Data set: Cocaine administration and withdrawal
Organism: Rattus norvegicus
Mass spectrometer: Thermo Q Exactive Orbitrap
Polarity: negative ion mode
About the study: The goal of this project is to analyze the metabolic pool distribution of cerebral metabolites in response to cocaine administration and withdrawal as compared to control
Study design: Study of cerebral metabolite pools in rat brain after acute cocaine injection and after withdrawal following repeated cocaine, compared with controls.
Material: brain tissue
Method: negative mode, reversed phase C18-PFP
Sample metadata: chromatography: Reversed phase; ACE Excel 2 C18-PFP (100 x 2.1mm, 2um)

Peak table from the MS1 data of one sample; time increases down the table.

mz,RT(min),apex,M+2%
395.2,2.14,8.0e4,11
564.0,2.14,8.0e4,-
439.3,2.14,5.3e4,9
208.1,2.15,3.2e6,2
417.1,2.15,7.6e5,7
365.1,2.15,4.6e5,5
416.2,2.15,3.0e5,-
573.9,2.15,2.2e5,10
573.1,2.15,5.3e4,-
643.3,2.15,5.7e4,-
608.3,2.15,5.0e4,25
412.1,2.16,3.1e5,5
568.9,2.16,7.7e4,12
638.3,2.16,6.3e4,-
203.1,2.17,2.6e6,1
407.0,2.17,7.9e5,4
544.1,2.17,1.9e5,12
272.1,2.17,1.5e5,-
633.3,2.17,1.3e5,28
429.2,2.17,9.0e4,9
839.2,2.17,5.2e4,24
241.2,2.19,7.8e4,9
356.1,2.22,8.4e4,-
416.2,2.23,4.9e4,-
249.1,2.26,2.4e5,2
176.0,2.27,7.4e4,-
194.1,2.29,8.2e4,-
122.0,2.36,5.1e4,-
389.2,2.38,1.9e5,9
269.1,2.40,5.9e4,11
732.2,2.42,7.2e4,-
231.1,2.44,7.6e4,-
309.1,2.57,7.4e4,8
699.0,2.59,4.6e4,-
414.1,2.60,1.1e5,7
225.2,2.60,5.2e4,-
389.1,2.63,1.2e6,8
194.1,2.63,1.3e5,-
801.1,2.63,8.1e4,25
795.8,2.63,6.6e4,12
422.1,2.66,8.5e4,-
446.2,2.72,1.8e5,10
414.1,2.73,7.4e5,4
828.9,2.73,1.3e5,12
851.1,2.73,5.4e4,29
187.0,2.73,1.1e5,6
335.1,2.74,5.3e4,10
400.2,2.76,5.0e4,10
642.1,2.84,4.9e4,-
337.1,2.86,1.4e5,8
821.0,2.88,1.0e5,-
620.2,2.88,9.5e4,-
421.2,2.88,5.4e4,28
198.0,2.89,4.9e6,-
200.0,2.89,1.6e6,1
396.9,2.89,9.3e5,-
398.9,2.89,4.8e5,19
471.2,2.89,1.9e5,9
396.3,2.89,1.5e5,-
419.1,2.89,1.2e5,-
818.9,2.89,8.2e4,-
618.2,2.89,7.3e4,-
822.9,2.89,5.8e4,27
181.1,2.89,4.9e4,-
622.2,2.89,4.9e4,24
362.1,2.91,2.0e5,-
736.0,2.91,6.7e4,-
898.0,2.92,6.7e4,-
537.1,2.92,6.3e4,16
371.1,2.92,5.4e4,-
360.1,2.92,6.1e5,-
720.9,2.92,2.9e5,-
245.1,2.92,1.9e5,-
605.9,2.92,9.5e4,-
722.9,2.93,2.1e5,24
720.3,2.93,5.6e4,-
743.1,2.94,5.5e4,-
745.2,2.94,4.7e4,28
736.0,2.99,7.3e4,29
255.1,2.99,7.1e5,2
750.9,2.99,2.9e5,16
375.2,2.99,6.1e4,-
773.1,2.99,4.7e4,-
528.3,3.01,1.2e5,6
471.2,3.02,1.0e5,6
350.1,3.02,7.3e4,11
265.1,3.06,5.2e5,6
530.9,3.06,9.6e4,14
471.2,3.06,6.6e4,-
293.1,3.09,2.0e5,7
226.1,3.11,1.3e5,-
242.0,3.12,9.8e5,-
244.0,3.12,9.1e5,1
486.8,3.12,2.0e5,-
488.8,3.12,1.2e5,-
484.8,3.12,1.2e5,-
486.1,3.12,9.6e4,-
509.0,3.12,6.9e4,-
754.0,3.12,5.9e4,-
528.2,3.14,2.4e5,6
